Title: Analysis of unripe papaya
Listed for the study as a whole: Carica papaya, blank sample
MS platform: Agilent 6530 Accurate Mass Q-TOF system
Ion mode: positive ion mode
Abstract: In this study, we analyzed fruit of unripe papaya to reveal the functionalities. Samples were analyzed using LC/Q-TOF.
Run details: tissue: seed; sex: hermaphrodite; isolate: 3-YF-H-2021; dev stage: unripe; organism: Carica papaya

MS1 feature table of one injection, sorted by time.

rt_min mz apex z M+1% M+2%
23.74 107.070 1.3e3 - - -
23.77 198.939 1.2e3 - - -
23.80 223.987 2.1e3 - - -
23.80 128.023 1.6e3 - - -
23.81 158.968 1.3e3 - - -
23.82 191.162 1.2e3 - - -
23.83 223.989 1.8e3 - - -
23.85 149.950 1.2e3 - - -
23.86 255.938 1.2e3 - - -
23.87 182.967 1.4e3 - - -
23.93 163.175 3.8e3 - - -
23.93 239.249 2.2e3 - - -
23.93 241.131 1.3e3 - - -
23.95 291.178 2.0e3 - - -
23.95 308.204 3.3e3 1 20 -
23.95 191.163 1.8e3 - - -
23.96 256.153 1.6e3 - - -
23.97 168.048 2.8e3 - - -
23.97 191.161 1.9e3 - - -
24.04 239.248 2.3e3 - - -
24.04 128.023 1.2e3 - - -
24.04 158.966 1.3e3 - - -
24.04 182.973 1.3e3 - - -
24.07 171.147 1.3e3 - - -
24.10 239.248 1.4e3 - - -
24.10 149.951 1.4e3 - - -
24.10 158.966 1.4e3 - - -
24.20 343.291 1.9e3 1 34 -
24.21 241.130 1.8e3 - - -
24.21 171.148 1.3e3 - - -
24.27 323.078 1.6e3 - - -
24.27 271.171 1.7e3 - - -
24.28 279.080 1.5e3 - - -
24.28 105.033 1.5e3 - - -
24.29 307.100 3.6e3 1 29 -
24.29 278.085 1.7e3 - - -
24.29 256.152 3.6e3 - - -
24.29 240.253 1.7e3 - - -
24.33 279.083 1.3e3 - - -
24.40 128.022 1.2e3 - - -
24.41 171.145 1.2e3 - - -
24.43 252.158 1.4e3 - - -
24.43 182.966 1.2e3 - - -
24.45 182.973 1.2e3 - - -
24.46 158.967 1.3e3 - - -
24.47 199.177 3.3e3 1 22 -
24.51 223.986 2.2e3 - - -
24.51 198.938 1.4e3 - - -
24.59 182.967 1.3e3 - - -
24.64 250.175 1.9e3 - - -
24.64 262.111 1.6e3 - - -
24.66 182.965 1.2e3 - - -
24.66 270.167 2.0e3 - - -
24.68 223.987 2.2e3 - - -
24.68 225.193 1.8e3 - - -
24.69 142.999 2.1e3 - - -
24.73 228.311 1.3e3 - - -
24.74 286.269 1.4e3 - - -
24.74 223.984 1.8e3 - - -
24.75 175.145 1.2e3 - - -
24.78 142.998 1.8e3 - - -
24.78 152.035 1.5e3 - - -
24.78 266.149 1.8e3 - - -
24.78 193.156 1.7e3 - - -
24.78 182.972 1.2e3 - - -
24.81 193.150 1.7e3 - - -
24.82 301.281 2.9e3 1 23 -
24.84 182.965 1.3e3 - - -
24.84 277.081 1.6e3 - - -
24.85 277.079 1.5e3 - - -
24.91 237.112 1.8e3 - - -
24.91 152.034 1.3e3 - - -
24.91 198.938 1.2e3 - - -
24.98 182.965 1.3e3 - - -
24.99 254.137 1.9e3 - - -
25.02 112.006 2.1e3 - - -
25.05 240.130 1.8e3 - - -
25.05 182.969 1.4e3 - - -
25.06 277.081 1.6e3 - - -
25.07 270.168 1.3e3 - - -
25.09 142.999 2.0e3 - - -
25.09 277.083 1.2e3 - - -
25.13 152.034 1.3e3 - - -
25.14 181.120 1.6e3 - - -
25.16 270.167 1.5e3 - - -
25.18 270.170 1.6e3 - - -
25.19 205.142 1.4e3 - - -
25.21 198.940 1.2e3 - - -
25.22 237.109 2.1e3 1 23 -
25.23 240.130 1.7e3 - - -
25.23 171.146 1.3e3 - - -
25.24 223.987 2.0e3 - - -
25.24 182.967 1.3e3 - - -
25.28 404.203 1.2e3 - - -
25.29 387.176 3.4e3 1 28 -
25.29 240.128 2.0e3 - - -
25.30 198.936 1.3e3 - - -
25.31 205.141 1.8e3 - - -
25.35 128.022 1.3e3 - - -
25.35 238.113 3.0e3 - - -
25.36 205.143 1.4e3 - - -
25.36 268.151 1.4e3 - - -
25.36 268.154 1.6e3 - - -
25.37 259.091 1.5e3 - - -
25.38 270.168 1.4e3 - - -
25.38 198.939 1.3e3 - - -
25.41 608.396 1.3e3 1 40 -
25.46 111.009 1.9e3 - - -
25.47 184.131 2.3e3 - - -
25.48 152.036 1.3e3 - - -
25.50 182.967 1.2e3 - - -
25.50 489.326 1.3e3 - - -
25.51 198.937 1.3e3 - - -
25.51 277.079 1.2e3 - - -
25.54 117.090 1.5e3 - - -
25.62 200.234 1.6e3 - - -
25.62 200.236 1.7e3 - - -
25.63 228.194 2.1e3 - - -
25.65 288.287 1.3e3 - - -
25.68 302.265 1.4e3 - - -
25.69 107.069 1.3e3 - - -
25.70 237.109 1.7e3 - - -
25.71 205.141 1.5e3 - - -
25.72 182.966 1.3e3 - - -
25.73 267.193 3.0e3 1 23 -
25.74 270.169 1.3e3 - - -
25.74 228.193 1.9e3 - - -
25.75 237.109 1.6e3 - - -
25.79 270.170 1.2e3 - - -
25.82 182.966 1.4e3 - - -
25.84 258.240 2.7e3 - - -
25.84 237.111 1.5e3 - - -
25.86 182.968 1.2e3 - - -
25.88 59.050 1.6e3 - - -
25.89 164.076 1.2e3 - - -
25.89 387.177 2.0e3 - - -
25.91 171.146 1.5e3 - - -
25.96 225.192 2.9e3 - - -
25.99 240.129 1.4e3 - - -
25.99 225.145 1.3e3 - - -
25.99 182.964 1.2e3 - - -
26.00 237.108 1.3e3 - - -
26.01 142.999 2.0e3 - - -
26.01 128.022 1.3e3 - - -
26.02 223.986 1.9e3 - - -
26.03 151.019 3.9e3 - - -
26.04 84.952 2.4e3 - - -
26.05 141.944 2.9e3 - - -
26.05 125.972 2.7e3 - - -
26.05 111.995 1.4e3 - - -
26.05 228.171 1.2e3 - - -
26.06 223.986 1.8e3 - - -
26.06 112.006 1.7e3 - - -
26.06 111.009 1.6e3 - - -
26.07 168.049 2.3e3 - - -
26.07 84.959 2.3e3 - - -
26.07 127.023 3.0e3 - - -
26.08 163.129 3.2e3 1 13 -
26.08 240.127 1.4e3 - - -
26.10 147.064 2.0e3 - - -
26.11 182.061 3.1e3 - - -
26.11 141.957 2.9e3 - - -
26.11 514.241 2.5e3 - - -
26.11 433.239 1.4e3 - - -
26.11 214.251 3.8e3 - - -
26.11 127.025 3.4e3 - - -
26.11 390.185 1.9e3 - - -
26.11 795.327 1.2e3 1 68 -
26.11 205.140 1.2e3 - - -
26.12 455.152 1.7e3 - - -
26.12 494.248 1.6e3 - - -
26.12 205.077 1.5e3 - - -
26.12 228.193 1.4e3 - - -
26.12 427.133 2.9e3 1 25 -
26.12 790.374 1.8e3 - - -
26.12 129.052 1.7e3 - - -
26.13 407.211 1.5e3 - - -
26.13 125.984 2.9e3 - - -
26.13 430.199 1.8e3 - - -
26.13 143.000 1.6e3 - - -
26.13 488.259 1.2e3 - - -
26.16 427.132 1.9e3 - - -
26.17 182.060 1.9e3 - - -
26.17 182.966 1.4e3 - - -
26.18 111.009 2.1e3 - - -
26.20 141.945 3.1e3 - - -
26.21 112.006 1.6e3 - - -
26.22 219.172 1.8e3 - - -
26.24 84.959 2.7e3 - - -
26.25 205.141 1.5e3 - - -
26.25 141.957 3.4e3 - - -
26.25 228.193 1.7e3 - - -
26.26 204.136 2.6e3 - - -
26.28 240.128 1.2e3 - - -
26.30 172.167 2.0e3 - - -
26.33 205.140 1.3e3 - - -
26.33 129.021 1.2e3 - - -
26.34 168.048 2.3e3 - - -
26.35 277.079 1.2e3 - - -
26.35 114.090 1.5e3 - - -
26.37 223.986 2.0e3 - - -
26.38 125.985 3.3e3 - - -
26.40 59.050 1.2e3 - - -
26.41 261.107 3.6e3 - - -
26.42 228.265 2.7e3 1 22 -
26.42 205.133 1.3e3 - - -
26.44 270.168 1.3e3 - - -
26.44 182.968 1.3e3 - - -
26.49 371.323 2.9e3 - - -
26.50 302.265 1.3e3 - - -
26.52 240.129 1.4e3 - - -
26.52 171.146 1.5e3 - - -
26.53 478.286 1.2e3 1 30 -
26.56 404.201 1.2e3 - - -
26.56 579.286 2.0e3 - - -
26.57 425.132 3.9e3 1 25 -
26.57 418.218 3.1e3 - - -
26.57 171.145 1.2e3 - - -
26.58 205.140 1.2e3 - - -
26.59 410.161 1.2e3 - - -
26.59 694.394 1.2e3 1 43 -
26.61 117.090 1.4e3 - - -
26.63 223.986 1.7e3 - - -
26.63 112.006 1.8e3 - - -
26.63 198.938 1.2e3 - - -
26.65 152.036 1.2e3 - - -
26.66 128.022 1.2e3 - - -
26.68 265.102 1.3e3 - - -
26.69 330.260 1.3e3 - - -
26.75 182.966 1.3e3 - - -
26.77 223.989 1.5e3 - - -
26.80 127.022 3.6e3 - - -
26.80 182.971 1.3e3 - - -
26.81 318.300 1.2e3 - - -
26.83 168.048 2.7e3 - - -
26.84 117.091 1.2e3 - - -
26.85 270.171 1.2e3 - - -
26.86 112.006 1.7e3 - - -
26.88 228.191 1.6e3 - - -
26.91 230.245 1.6e3 - - -
26.91 59.050 1.4e3 - - -
26.93 182.966 1.2e3 - - -
26.94 152.036 1.3e3 - - -
26.97 388.181 1.8e3 - - -
27.01 418.220 2.3e3 - - -
27.01 409.158 1.8e3 - - -
27.02 425.132 1.7e3 - - -
27.02 418.226 2.0e3 - - -
27.03 404.203 2.3e3 - - -
27.07 223.986 1.8e3 - - -
27.07 240.129 1.3e3 - - -
27.08 303.305 3.5e3 - - -
27.11 249.183 2.1e3 - - -
27.11 168.050 1.8e3 - - -
27.13 270.167 1.3e3 - - -
27.14 112.006 1.7e3 - - -
27.17 640.340 1.8e3 - - -
27.20 555.287 1.5e3 - - -
27.21 328.008 1.6e3 - - -
27.21 252.995 1.5e3 - - -
27.21 59.051 1.3e3 - - -
27.22 250.998 2.1e3 - - -
27.23 258.276 2.9e3 1 24 -
27.25 228.195 1.5e3 - - -
27.25 142.999 1.8e3 - - -
27.25 252.997 1.2e3 - - -
27.28 240.128 1.2e3 - - -
27.40 270.172 1.2e3 - - -
27.42 240.129 1.3e3 - - -
27.42 228.193 1.5e3 - - -
27.44 223.986 1.7e3 - - -
27.45 117.090 1.2e3 - - -
27.49 128.022 1.4e3 - - -
27.50 270.168 1.2e3 - - -
27.50 256.226 1.7e3 - - -
27.51 112.007 1.4e3 - - -
27.52 376.255 1.8e3 - - -
27.53 327.007 1.3e3 - - -
27.54 256.223 1.9e3 - - -
27.55 228.194 1.9e3 - - -
27.59 288.249 1.3e3 - - -
27.60 256.226 1.7e3 - - -
27.60 182.967 1.2e3 - - -
27.61 89.059 1.3e3 - - -
27.61 223.987 2.3e3 - - -
27.61 241.174 1.5e3 - - -
27.62 250.233 1.8e3 - - -
27.62 112.006 1.5e3 - - -
27.65 223.985 1.6e3 - - -
27.65 97.967 1.4e3 - - -
27.68 256.226 1.2e3 - - -
27.68 270.168 1.2e3 - - -
27.69 128.022 1.3e3 - - -
27.76 453.163 3.0e3 1 25 -
27.76 119.084 2.2e3 - - -
27.76 228.193 1.6e3 - - -
27.76 541.271 1.6e3 - - -
27.76 437.189 1.5e3 - - -
27.76 459.243 1.2e3 - - -
27.77 281.135 1.4e3 - - -
27.78 520.336 2.4e3 1 31 -
27.79 316.280 1.2e3 - - -
27.81 182.966 1.2e3 - - -
27.85 318.189 1.2e3 - - -
27.87 240.130 1.2e3 - - -
27.89 581.303 1.6e3 - - -
27.90 230.245 1.2e3 - - -
27.91 480.303 3.0e3 1 23 -
27.93 402.187 1.6e3 1 30 -
27.93 237.182 1.4e3 - - -
27.97 130.129 1.2e3 - - -
27.98 285.153 3.1e3 - - -
27.98 69.070 1.9e3 - - -
27.98 199.167 3.5e3 1 21 -
28.00 478.289 2.7e3 - - -
28.01 387.176 1.5e3 - - -
28.02 172.096 1.2e3 - - -
28.03 152.040 1.2e3 - - -
28.05 194.116 1.4e3 - - -
28.08 117.090 1.4e3 - - -
28.12 59.051 1.5e3 - - -
28.13 117.091 1.3e3 - - -
28.13 240.130 1.2e3 - - -
28.18 228.192 1.6e3 - - -
28.22 112.006 2.0e3 - - -
28.23 240.127 1.2e3 - - -
28.37 112.006 1.6e3 - - -
28.37 115.077 1.2e3 - - -
28.38 128.022 1.2e3 - - -
28.40 199.169 1.2e3 - - -
28.41 228.195 1.7e3 - - -
28.41 343.323 1.2e3 - - -
28.43 240.129 1.3e3 - - -
28.45 171.146 1.7e3 - - -
28.45 473.260 1.5e3 1 29 -
28.47 446.249 3.2e3 1 29 -
28.51 228.195 1.4e3 - - -
28.52 114.090 2.0e3 - - -
28.53 168.048 2.4e3 - - -
28.54 111.009 1.6e3 - - -
28.59 258.275 2.1e3 - - -
28.60 171.146 1.6e3 - - -
28.60 301.131 1.3e3 - - -
28.60 69.070 3.3e3 - - -
28.61 227.190 1.7e3 - - -
28.61 217.177 3.1e3 - - -
28.61 301.127 1.4e3 - - -
28.62 129.126 1.9e3 - - -
28.63 228.193 1.6e3 - - -
28.67 117.091 1.3e3 - - -
28.72 415.208 2.0e3 - - -
28.72 230.243 1.3e3 - - -
28.76 171.148 1.6e3 - - -
28.76 163.037 1.7e3 - - -
28.77 128.021 1.2e3 - - -
28.77 111.009 1.4e3 - - -
28.77 237.109 1.4e3 - - -
28.84 171.145 1.6e3 - - -
28.88 353.265 2.1e3 - - -
28.88 182.962 1.2e3 - - -
28.88 537.300 1.9e3 - - -
28.89 532.343 3.2e3 - - -
28.90 152.036 1.3e3 - - -
28.90 270.168 1.3e3 - - -
28.93 496.334 3.1e3 1 29 -
28.93 223.986 1.4e3 - - -
28.94 129.053 2.5e3 - - -
28.94 232.160 2.3e3 - - -
28.94 172.096 1.5e3 - - -
28.95 171.100 3.3e3 - - -
28.95 195.103 1.6e3 - - -
28.95 225.088 1.6e3 - - -
28.95 189.110 1.6e3 - - -
28.95 111.042 1.5e3 - - -
28.96 215.162 1.4e3 - - -
28.97 171.145 2.0e3 - - -
28.98 228.193 1.6e3 - - -
28.99 496.338 1.2e3 - - -
28.99 164.077 1.3e3 - - -
29.01 111.009 1.4e3 - - -
29.02 171.147 1.5e3 - - -
29.06 388.208 1.2e3 - - -
29.06 111.115 1.5e3 - - -
29.08 302.229 1.5e3 - - -
29.12 231.158 1.8e3 - - -
29.16 640.372 1.2e3 - - -
29.18 59.050 1.3e3 - - -
29.19 240.130 1.3e3 - - -
29.21 237.182 1.5e3 - - -
29.21 298.080 1.7e3 - - -
29.22 315.090 2.1e3 1 32 -
29.23 281.049 1.7e3 - - -
29.23 224.062 1.2e3 - - -
29.24 332.117 2.6e3 1 29 -
29.24 353.211 1.4e3 - - -
29.26 237.180 1.2e3 - - -
29.27 315.092 1.2e3 - - -
29.27 522.352 1.8e3 1 44 -
29.29 240.130 1.2e3 - - -
29.29 228.193 1.7e3 - - -
